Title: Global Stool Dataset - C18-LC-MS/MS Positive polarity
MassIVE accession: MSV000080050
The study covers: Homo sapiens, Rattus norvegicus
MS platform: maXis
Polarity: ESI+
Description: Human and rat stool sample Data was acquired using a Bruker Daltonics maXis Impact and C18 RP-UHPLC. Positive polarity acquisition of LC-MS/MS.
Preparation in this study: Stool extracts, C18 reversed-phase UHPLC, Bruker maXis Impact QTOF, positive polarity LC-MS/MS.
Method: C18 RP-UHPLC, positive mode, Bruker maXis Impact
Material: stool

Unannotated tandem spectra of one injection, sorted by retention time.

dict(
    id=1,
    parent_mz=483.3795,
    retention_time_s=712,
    mz=[123.113, 136.084, 146.902, 167.041, 168.037, 173.088, 207.064, 230.120, 234.090, 259.180, 265.944, 271.955, 273.110, 274.860, 286.933, 294.893, 300.955, 315.228, 319.243, 321.279, 324.138, 343.983, 360.282, 362.856, 367.254, 379.200, 393.243, 411.330, 417.168, 420.235, 421.242, 453.365, 454.375, 481.266, 481.366, 483.378],
    intensity=[8, 8, 9, 10, 9, 9, 7, 9, 8, 10, 8, 14, 8, 9, 8, 9, 8, 8, 8, 11, 8, 8, 13, 8, 8, 8, 8, 10, 8, 10, 11, 15, 23, 8, 16, 100]
)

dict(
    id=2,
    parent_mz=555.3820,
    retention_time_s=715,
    mz=[103.054, 131.049, 132.054],
    intensity=[19, 100, 10]
)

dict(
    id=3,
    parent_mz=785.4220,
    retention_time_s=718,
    mz=[103.052, 107.962, 123.049, 128.067, 134.999, 135.103, 207.178, 233.185, 245.157, 255.072, 267.089, 279.128, 286.970, 299.186, 315.228, 321.240, 324.872, 360.256, 373.271, 425.201, 431.289, 506.342, 623.374, 637.363, 683.393, 684.397, 723.417, 724.441, 725.401, 727.409, 727.446, 742.391, 771.373, 783.451, 783.556, 785.426],
    intensity=[5, 4, 4, 4, 5, 5, 4, 5, 6, 5, 4, 4, 4, 6, 5, 5, 4, 4, 4, 5, 4, 4, 4, 12, 9, 4, 9, 7, 5, 6, 8, 4, 4, 34, 6, 100]
)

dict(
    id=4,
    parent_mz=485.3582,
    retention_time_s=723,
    mz=[97.064, 103.046, 141.068, 147.061, 149.095, 150.056, 162.900, 164.934, 183.128, 199.000, 199.043, 212.044, 213.805, 216.072, 225.264, 242.058, 245.920, 248.994, 265.205, 299.059, 309.005, 323.651, 340.218, 347.050, 351.262, 352.761, 353.101, 369.176, 371.269, 391.129, 409.145, 414.283, 431.111, 448.788, 483.378, 485.358],
    intensity=[7, 5, 6, 5, 5, 5, 5, 5, 5, 5, 7, 6, 5, 6, 5, 5, 5, 5, 6, 6, 6, 6, 5, 5, 5, 5, 7, 5, 5, 5, 5, 5, 5, 5, 11, 100]
)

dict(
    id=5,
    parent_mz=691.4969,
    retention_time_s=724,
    mz=[133.063, 144.065, 155.076, 160.038, 173.086, 197.084, 217.000, 229.042, 229.114, 240.135, 257.117, 265.163, 291.188, 301.142, 308.967, 343.150, 346.169, 348.978, 350.312, 365.223, 411.145, 437.196, 437.781, 439.959, 485.353, 486.202, 495.180, 510.441, 514.260, 524.644, 559.817, 606.366, 677.346, 686.060, 688.843, 691.497],
    intensity=[7, 8, 7, 7, 7, 8, 7, 7, 7, 12, 7, 7, 7, 7, 8, 9, 7, 8, 8, 9, 7, 7, 8, 7, 7, 7, 7, 8, 7, 9, 9, 9, 10, 8, 9, 100]
)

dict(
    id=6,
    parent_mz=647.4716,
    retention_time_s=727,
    mz=[57.006, 69.001, 103.052, 107.084, 119.079, 131.052, 135.139, 151.106, 159.121, 163.172, 173.120, 185.130, 187.113, 187.151, 188.117, 189.159, 197.133, 199.107, 229.164, 229.192, 257.192, 269.184, 295.219, 316.217, 328.691, 331.245, 345.204, 416.929, 419.341, 420.344, 455.275, 579.227, 588.569, 613.430, 631.321, 647.469],
    intensity=[7, 7, 8, 10, 7, 22, 8, 7, 7, 7, 7, 8, 8, 7, 7, 7, 9, 8, 10, 12, 8, 8, 7, 8, 8, 8, 12, 9, 11, 11, 7, 7, 8, 7, 8, 100]
)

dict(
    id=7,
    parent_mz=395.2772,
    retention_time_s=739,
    mz=[126.964, 131.000, 139.005, 141.020, 142.999, 152.996, 155.035, 157.020, 158.995, 160.990, 167.035, 169.050, 170.995, 171.025, 173.008, 173.117, 174.990, 176.984, 181.055, 184.986, 185.011, 185.045, 186.980, 189.007, 191.001, 195.065, 199.001, 199.022, 257.209, 313.165, 314.162, 315.160, 329.171, 331.176, 333.167, 395.275],
    intensity=[10, 10, 9, 9, 12, 12, 9, 9, 25, 14, 12, 12, 31, 9, 26, 14, 32, 26, 13, 31, 32, 9, 12, 19, 16, 16, 12, 13, 19, 27, 9, 9, 10, 12, 11, 100]
)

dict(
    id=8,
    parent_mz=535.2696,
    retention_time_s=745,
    mz=[126.088, 140.065, 142.037, 149.073, 175.003, 185.005, 195.116, 211.079, 223.063, 231.222, 237.968, 243.110, 251.049, 260.183, 266.083, 290.970, 325.119, 351.254, 358.669, 363.175, 368.011, 377.073, 378.075, 383.034, 395.078, 434.247, 435.259, 447.218, 448.219, 469.107, 506.230, 507.275, 508.273, 522.258, 533.256, 535.268],
    intensity=[2, 4, 2, 2, 2, 2, 3, 2, 2, 2, 3, 2, 3, 2, 2, 3, 2, 2, 2, 4, 3, 3, 2, 2, 5, 3, 3, 8, 2, 4, 6, 8, 4, 4, 11, 100]
)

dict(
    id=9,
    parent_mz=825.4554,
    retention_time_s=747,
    mz=[103.056, 123.040, 131.051, 132.054, 135.929, 144.080, 158.103, 175.153, 177.113, 204.023, 217.225, 253.740, 261.978, 336.908, 339.196, 351.112, 351.254, 355.257, 357.281, 383.112, 397.299, 404.326, 405.313, 423.260, 441.291, 468.212, 481.283, 636.140, 705.393, 721.493, 723.401, 754.206, 765.441, 766.435, 823.298, 825.454],
    intensity=[5, 4, 5, 4, 5, 4, 4, 4, 4, 4, 4, 4, 4, 4, 4, 5, 6, 4, 6, 5, 5, 4, 4, 4, 6, 4, 5, 4, 4, 5, 5, 4, 6, 9, 5, 100]
)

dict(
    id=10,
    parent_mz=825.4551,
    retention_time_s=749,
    mz=[105.071, 131.050, 147.121, 159.067, 165.087, 184.082, 186.121, 199.003, 213.134, 221.083, 299.154, 331.193, 358.276, 367.124, 374.377, 387.312, 399.245, 405.319, 407.152, 437.419, 441.248, 449.297, 457.300, 461.270, 595.359, 600.916, 608.379, 610.189, 723.422, 724.414, 765.438, 765.518, 766.400, 766.435, 816.908, 825.456],
    intensity=[3, 6, 4, 3, 3, 3, 3, 3, 3, 3, 4, 3, 3, 3, 4, 4, 3, 7, 3, 3, 4, 3, 3, 3, 3, 3, 3, 3, 5, 3, 9, 4, 4, 6, 3, 100]
)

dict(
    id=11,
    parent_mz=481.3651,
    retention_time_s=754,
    mz=[127.992, 140.067, 143.987, 149.136, 169.005, 172.987, 174.984, 190.063, 199.901, 201.092, 209.947, 226.924, 237.168, 255.198, 255.926, 261.113, 262.065, 266.982, 272.924, 294.961, 296.246, 296.972, 300.978, 316.988, 320.000, 320.953, 323.126, 328.021, 340.999, 389.029, 392.999, 425.352, 435.278, 479.326, 479.347, 481.365],
    intensity=[5, 5, 5, 7, 5, 5, 5, 6, 5, 5, 6, 5, 5, 5, 5, 7, 5, 5, 5, 8, 5, 6, 5, 9, 5, 5, 5, 5, 6, 7, 5, 5, 8, 6, 6, 100]
)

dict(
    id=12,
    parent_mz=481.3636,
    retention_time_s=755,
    mz=[130.083, 133.086, 179.036, 194.883, 195.119, 197.085, 199.107, 202.015, 234.187, 241.161, 251.141, 256.056, 264.930, 272.945, 273.955, 274.954, 280.940, 303.066, 305.007, 305.264, 313.983, 326.173, 329.016, 339.991, 349.193, 355.027, 362.981, 363.024, 379.289, 403.069, 405.094, 427.893, 449.365, 478.335, 479.314, 481.359],
    intensity=[10, 9, 10, 11, 10, 11, 9, 9, 9, 11, 9, 9, 9, 10, 9, 10, 10, 9, 9, 10, 10, 9, 19, 10, 10, 14, 11, 12, 9, 9, 12, 10, 10, 10, 33, 100]
)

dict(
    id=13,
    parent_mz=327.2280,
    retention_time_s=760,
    mz=[96.089, 98.973, 123.115, 124.085, 133.063, 135.119, 136.061, 149.125, 150.131, 152.142, 153.136, 155.024, 162.964, 165.110, 165.163, 171.122, 177.168, 177.963, 186.224, 194.193, 194.875, 202.846, 210.885, 217.884, 230.147, 230.886, 233.908, 247.234, 247.925, 248.243, 263.889, 281.247, 299.192, 318.231, 325.220, 327.229],
    intensity=[8, 10, 9, 8, 9, 9, 7, 8, 8, 8, 12, 10, 8, 8, 9, 8, 9, 8, 13, 8, 12, 9, 8, 10, 10, 8, 11, 8, 8, 9, 7, 10, 8, 7, 18, 100]
)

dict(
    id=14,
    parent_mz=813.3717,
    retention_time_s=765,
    mz=[271.145, 285.116, 452.184, 465.204, 507.214, 508.206, 525.225, 526.226, 527.230, 813.365],
    intensity=[6, 5, 5, 4, 13, 4, 100, 32, 10, 10]
)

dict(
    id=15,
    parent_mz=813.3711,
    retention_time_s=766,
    mz=[271.142, 385.308, 465.204, 507.210, 508.228, 525.223, 525.291, 526.228, 527.229, 813.368],
    intensity=[12, 5, 8, 9, 4, 100, 5, 24, 5, 7]
)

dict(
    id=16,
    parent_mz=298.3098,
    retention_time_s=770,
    mz=[109.105, 111.082, 111.117, 117.960, 117.980, 123.082, 125.092, 139.117, 145.067, 147.080, 147.130, 156.891, 160.907, 161.134, 162.903, 163.113, 172.164, 184.125, 185.872, 191.105, 200.197, 203.059, 210.881, 215.124, 215.882, 216.998, 233.907, 235.903, 256.262, 257.243, 257.254, 263.237, 280.288, 281.305, 296.232, 298.311],
    intensity=[13, 12, 10, 12, 10, 9, 9, 9, 9, 8, 12, 9, 10, 10, 9, 10, 10, 11, 9, 9, 8, 11, 10, 9, 9, 10, 8, 8, 10, 11, 9, 10, 8, 9, 8, 100]
)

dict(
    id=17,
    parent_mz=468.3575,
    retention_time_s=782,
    mz=[95.068, 107.964, 132.107, 145.911, 149.028, 151.075, 161.096, 166.096, 171.013, 179.113, 186.068, 189.058, 198.023, 202.091, 209.082, 211.088, 230.988, 240.153, 242.082, 244.731, 281.094, 284.812, 288.136, 297.085, 303.052, 304.268, 311.182, 325.115, 340.200, 341.154, 358.127, 413.802, 424.307, 450.349, 465.368, 468.356],
    intensity=[8, 8, 8, 7, 12, 9, 8, 10, 8, 12, 14, 11, 10, 10, 10, 8, 8, 9, 9, 7, 10, 8, 8, 10, 8, 8, 8, 8, 8, 10, 8, 9, 8, 8, 15, 100]
)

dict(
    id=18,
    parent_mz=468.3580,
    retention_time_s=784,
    mz=[80.963, 92.983, 101.026, 131.046, 151.141, 153.011, 157.019, 160.988, 165.094, 186.066, 187.003, 203.019, 204.085, 206.044, 212.256, 214.905, 220.079, 223.150, 225.085, 231.070, 252.083, 269.019, 271.093, 310.068, 333.191, 367.982, 385.805, 387.142, 392.211, 410.202, 426.316, 427.273, 437.079, 438.880, 465.380, 468.357],
    intensity=[9, 11, 11, 10, 10, 10, 12, 13, 11, 23, 9, 10, 11, 13, 9, 12, 12, 13, 9, 11, 10, 10, 12, 11, 15, 12, 11, 9, 11, 11, 9, 10, 13, 10, 10, 100]
)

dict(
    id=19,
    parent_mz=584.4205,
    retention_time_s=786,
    mz=[286.130, 288.147, 299.138, 300.141, 301.153, 302.156],
    intensity=[13, 5, 100, 29, 27, 4]
)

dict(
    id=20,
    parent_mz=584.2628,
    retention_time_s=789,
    mz=[227.117, 286.131, 287.134, 297.122, 299.139, 300.142, 301.153],
    intensity=[5, 20, 4, 6, 100, 20, 11]
)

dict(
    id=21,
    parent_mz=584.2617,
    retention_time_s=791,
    mz=[271.105, 286.129, 287.135, 288.141, 297.123, 298.129, 299.138, 300.141, 301.149, 584.266],
    intensity=[4, 22, 5, 5, 5, 5, 100, 25, 6, 5]
)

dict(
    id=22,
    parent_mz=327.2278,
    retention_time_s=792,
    mz=[91.049, 95.088, 97.067, 97.099, 107.051, 107.084, 108.934, 111.079, 114.064, 117.088, 119.081, 124.069, 124.084, 130.113, 137.027, 139.110, 149.143, 153.126, 165.111, 167.097, 172.177, 175.113, 204.850, 220.862, 223.210, 233.901, 245.026, 248.160, 256.264, 257.266, 266.251, 267.274, 285.276, 311.066, 325.221, 327.228],
    intensity=[7, 10, 7, 7, 8, 13, 8, 11, 8, 8, 7, 8, 12, 8, 8, 7, 9, 7, 15, 7, 8, 9, 9, 7, 7, 7, 8, 7, 26, 7, 7, 7, 28, 7, 7, 100]
)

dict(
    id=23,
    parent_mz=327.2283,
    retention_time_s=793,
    mz=[84.995, 107.053, 109.105, 111.117, 115.963, 136.070, 138.984, 144.137, 152.994, 154.129, 164.061, 167.144, 179.049, 186.217, 187.112, 193.025, 195.872, 201.191, 207.126, 212.885, 215.889, 229.219, 233.154, 233.901, 240.076, 245.883, 255.138, 256.260, 257.270, 285.277, 286.266, 287.276, 298.134, 325.220, 325.258, 327.229],
    intensity=[9, 7, 7, 8, 8, 7, 7, 9, 6, 8, 7, 7, 7, 8, 12, 7, 7, 7, 7, 9, 8, 6, 6, 19, 7, 7, 7, 17, 11, 18, 7, 7, 8, 8, 7, 100]
)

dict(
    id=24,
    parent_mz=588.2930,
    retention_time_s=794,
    mz=[288.145, 289.150, 299.138, 301.154, 302.158],
    intensity=[22, 5, 7, 100, 24]
)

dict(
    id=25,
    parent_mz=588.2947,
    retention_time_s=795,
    mz=[288.147, 289.149, 299.138, 301.155, 302.158],
    intensity=[23, 5, 5, 100, 18]
)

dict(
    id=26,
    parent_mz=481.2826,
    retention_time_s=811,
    mz=[98.917, 146.916, 152.085, 163.045, 165.086, 173.016, 177.057, 194.071, 201.027, 201.168, 206.163, 221.142, 229.149, 233.221, 251.040, 263.201, 265.130, 265.237, 269.120, 289.910, 315.182, 319.200, 329.293, 331.200, 340.210, 341.318, 343.227, 349.200, 386.062, 390.268, 404.237, 409.172, 412.165, 465.339, 479.242, 481.282],
    intensity=[9, 11, 8, 8, 8, 9, 9, 8, 8, 11, 9, 8, 8, 9, 8, 8, 8, 8, 11, 9, 9, 8, 8, 8, 8, 8, 15, 11, 8, 8, 9, 14, 8, 8, 8, 100]
)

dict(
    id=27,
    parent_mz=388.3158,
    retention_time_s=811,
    mz=[86.995, 135.082, 149.024, 160.972, 167.041, 173.083, 175.145, 176.983, 184.880, 188.973, 189.171, 193.100, 196.028, 197.126, 210.098, 213.053, 214.165, 216.142, 232.884, 245.157, 251.128, 281.927, 298.804, 304.118, 304.788, 307.246, 309.263, 313.807, 319.239, 325.312, 327.060, 332.178, 332.808, 343.201, 370.208, 386.285],
    intensity=[9, 8, 100, 9, 8, 11, 10, 10, 8, 9, 8, 9, 8, 8, 9, 10, 8, 9, 8, 10, 10, 10, 8, 10, 10, 8, 9, 9, 12, 8, 9, 8, 8, 8, 12, 9]
)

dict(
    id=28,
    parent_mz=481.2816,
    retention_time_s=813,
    mz=[118.086, 124.089, 126.911, 135.116, 137.052, 162.097, 164.107, 185.054, 189.091, 191.009, 195.119, 199.028, 208.097, 218.966, 267.112, 269.126, 271.195, 277.003, 297.812, 300.200, 312.938, 317.158, 319.292, 320.981, 324.979, 347.246, 354.005, 364.994, 373.180, 433.284, 436.850, 442.372, 473.128, 479.070, 479.318, 481.281],
    intensity=[9, 11, 9, 11, 9, 10, 10, 11, 9, 9, 11, 8, 8, 8, 8, 8, 8, 8, 9, 8, 11, 10, 9, 9, 14, 9, 11, 8, 10, 8, 13, 9, 9, 9, 11, 100]
)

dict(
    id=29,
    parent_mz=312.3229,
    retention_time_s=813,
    mz=[83.027, 100.936, 102.093, 116.108, 116.974, 121.106, 123.079, 130.122, 135.079, 136.086, 137.080, 137.966, 141.978, 142.073, 143.967, 145.100, 146.100, 154.994, 165.018, 172.086, 175.153, 193.114, 219.121, 230.132, 240.178, 247.234, 256.073, 265.190, 265.921, 270.168, 271.273, 285.698, 295.865, 296.048, 310.314, 312.326],
    intensity=[10, 10, 9, 12, 9, 11, 12, 11, 8, 11, 8, 10, 9, 9, 8, 10, 9, 9, 8, 9, 11, 11, 9, 9, 10, 10, 14, 9, 8, 9, 8, 13, 11, 12, 10, 100]
)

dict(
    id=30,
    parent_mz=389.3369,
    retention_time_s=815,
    mz=[117.060, 121.098, 137.125, 149.023, 149.129, 150.024, 151.109, 153.085, 167.030, 171.120, 178.842, 190.167, 203.135, 215.022, 225.123, 229.162, 232.844, 253.015, 254.110, 258.218, 265.131, 273.136, 275.236, 283.114, 296.212, 300.176, 303.086, 309.253, 341.177, 345.293, 346.065, 353.063, 355.281, 355.308, 370.151, 387.244],
    intensity=[9, 11, 13, 100, 10, 19, 10, 10, 21, 11, 11, 12, 11, 9, 11, 10, 10, 11, 11, 11, 9, 13, 10, 10, 11, 9, 9, 9, 12, 12, 9, 11, 9, 11, 10, 11]
)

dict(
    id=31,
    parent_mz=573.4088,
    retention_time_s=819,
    mz=[119.081, 147.913, 149.151, 159.797, 166.092, 189.162, 210.112, 224.149, 234.221, 237.040, 238.984, 242.243, 257.015, 258.253, 259.238, 263.228, 278.995, 296.322, 298.261, 313.290, 317.158, 317.211, 319.140, 328.237, 338.219, 358.210, 372.238, 373.224, 383.887, 466.215, 529.394, 558.506, 559.398, 559.450, 571.456, 573.414],
    intensity=[13, 11, 10, 14, 10, 22, 13, 10, 11, 10, 10, 11, 11, 13, 12, 11, 11, 10, 11, 12, 15, 19, 11, 12, 11, 11, 11, 10, 10, 10, 10, 11, 12, 10, 47, 100]
)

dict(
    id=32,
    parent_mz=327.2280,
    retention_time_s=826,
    mz=[57.892, 109.096, 111.040, 115.968, 116.997, 124.084, 146.108, 147.118, 148.094, 149.131, 157.013, 165.109, 181.103, 187.226, 189.108, 192.874, 196.867, 199.006, 207.115, 207.997, 215.887, 219.119, 220.883, 222.864, 228.903, 233.895, 235.906, 239.135, 252.074, 252.971, 256.261, 256.301, 257.276, 263.731, 325.210, 327.230],
    intensity=[6, 6, 8, 12, 8, 9, 6, 6, 7, 6, 6, 6, 6, 6, 6, 6, 6, 6, 8, 6, 8, 6, 6, 6, 15, 6, 6, 6, 6, 6, 6, 6, 7, 6, 17, 100]
)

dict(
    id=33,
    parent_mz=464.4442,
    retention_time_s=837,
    mz=[105.065, 111.080, 116.987, 144.993, 158.963, 170.118, 185.114, 188.049, 194.079, 209.095, 227.063, 227.204, 234.970, 237.261, 240.061, 259.119, 261.171, 264.274, 265.266, 270.034, 270.318, 274.933, 286.193, 289.119, 295.108, 297.032, 357.195, 360.199, 377.221, 380.122, 395.245, 411.175, 417.347, 457.360, 461.382, 461.788],
    intensity=[42, 50, 51, 50, 92, 54, 45, 40, 45, 45, 51, 54, 43, 44, 46, 47, 45, 100, 45, 58, 60, 55, 48, 50, 40, 49, 41, 48, 41, 52, 50, 49, 45, 58, 45, 41]
)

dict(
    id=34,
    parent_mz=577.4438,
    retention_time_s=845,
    mz=[121.064, 142.937, 144.894, 146.996, 164.919, 170.964, 177.015, 183.169, 193.075, 214.084, 258.167, 262.252, 275.253, 283.757, 292.271, 321.242, 323.251, 324.252, 340.215, 340.310, 362.686, 375.116, 377.210, 384.230, 402.142, 411.254, 424.091, 475.280, 519.249, 522.920, 526.818, 535.347, 547.684, 575.413, 575.535, 577.442],
    intensity=[7, 11, 7, 8, 33, 7, 7, 7, 6, 8, 7, 6, 6, 6, 7, 25, 10, 6, 7, 7, 6, 6, 6, 7, 7, 11, 6, 7, 6, 6, 6, 6, 6, 8, 6, 100]
)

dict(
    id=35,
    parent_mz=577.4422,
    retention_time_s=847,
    mz=[106.068, 125.069, 142.934, 164.922, 164.944, 170.050, 229.192, 257.214, 271.156, 281.237, 282.088, 291.150, 291.212, 307.114, 313.002, 317.200, 321.242, 321.295, 322.241, 323.251, 329.001, 343.220, 358.229, 368.806, 413.252, 419.229, 421.242, 453.258, 467.821, 478.405, 494.141, 521.412, 528.192, 575.417, 575.798, 577.443],
    intensity=[7, 8, 7, 22, 9, 7, 8, 7, 9, 7, 9, 7, 10, 6, 7, 6, 33, 9, 25, 7, 7, 7, 7, 10, 7, 7, 7, 7, 13, 8, 7, 8, 7, 7, 7, 100]
)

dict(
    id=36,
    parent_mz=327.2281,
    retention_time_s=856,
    mz=[94.071, 126.971, 134.060, 137.136, 148.087, 152.991, 156.085, 161.879, 165.128, 166.161, 184.995, 186.219, 209.094, 210.908, 211.076, 212.875, 213.884, 215.894, 217.884, 220.868, 220.982, 230.890, 232.864, 233.901, 234.187, 234.897, 235.895, 244.889, 247.250, 248.978, 258.890, 261.898, 325.170, 325.211, 325.707, 327.228],
    intensity=[5, 6, 5, 7, 5, 5, 5, 5, 5, 5, 5, 7, 6, 5, 5, 6, 6, 6, 8, 7, 5, 5, 6, 11, 5, 5, 10, 5, 5, 5, 6, 10, 6, 12, 5, 100]
)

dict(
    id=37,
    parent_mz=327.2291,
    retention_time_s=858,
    mz=[82.881, 107.053, 107.090, 117.958, 124.081, 132.125, 135.123, 139.928, 141.002, 145.019, 165.115, 181.872, 186.221, 192.873, 194.875, 201.023, 210.179, 217.882, 217.920, 230.867, 232.868, 233.899, 235.898, 239.880, 240.879, 243.881, 245.889, 246.167, 257.155, 261.894, 263.212, 283.201, 285.222, 325.218, 325.266, 327.227],
    intensity=[6, 5, 6, 6, 6, 6, 5, 6, 6, 7, 5, 7, 8, 10, 6, 5, 7, 9, 5, 6, 10, 18, 8, 5, 6, 6, 6, 6, 9, 6, 7, 6, 7, 10, 7, 100]
)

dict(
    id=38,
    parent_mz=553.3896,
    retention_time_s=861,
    mz=[93.066, 98.022, 105.071, 136.904, 142.938, 173.002, 177.105, 181.082, 185.014, 195.064, 219.054, 226.014, 233.239, 245.108, 250.251, 252.854, 254.130, 257.105, 258.317, 263.194, 263.222, 263.244, 280.262, 312.369, 313.180, 313.227, 314.185, 325.216, 329.056, 335.211, 343.221, 372.223, 458.398, 506.425, 551.358, 553.393],
    intensity=[11, 15, 12, 11, 53, 11, 11, 13, 12, 12, 13, 10, 14, 12, 13, 13, 10, 11, 13, 17, 11, 12, 18, 12, 100, 21, 17, 10, 11, 10, 16, 10, 11, 15, 31, 54]
)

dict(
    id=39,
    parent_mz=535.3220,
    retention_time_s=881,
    mz=[110.923, 135.123, 140.043, 155.031, 171.033, 176.033, 199.107, 200.000, 208.878, 237.245, 261.219, 262.247, 262.294, 279.141, 281.278, 282.289, 317.863, 318.786, 325.811, 336.806, 339.193, 340.303, 346.140, 367.289, 379.778, 404.990, 408.789, 424.791, 453.779, 487.176, 489.809, 490.828, 495.299, 532.486, 533.546, 535.320],
    intensity=[13, 12, 12, 14, 13, 13, 12, 11, 11, 13, 13, 16, 15, 12, 14, 17, 16, 13, 15, 17, 14, 12, 12, 12, 12, 14, 18, 15, 13, 12, 14, 12, 14, 12, 11, 100]
)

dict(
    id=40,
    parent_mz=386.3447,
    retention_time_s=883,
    mz=[116.047, 149.093, 156.963, 157.102, 158.969, 167.123, 172.992, 173.995, 175.148, 211.007, 225.160, 240.058, 249.145, 257.143, 269.225, 279.198, 302.074, 307.164, 315.172, 327.219, 328.090, 343.187, 343.223, 347.291, 357.203, 358.233, 370.101, 370.306, 370.392, 371.310, 371.897, 372.315, 380.382, 383.280, 383.461, 386.341],
    intensity=[12, 12, 13, 12, 11, 13, 12, 11, 14, 10, 12, 9, 14, 10, 12, 14, 9, 16, 11, 12, 14, 9, 11, 13, 10, 10, 11, 9, 9, 13, 11, 13, 13, 10, 13, 100]
)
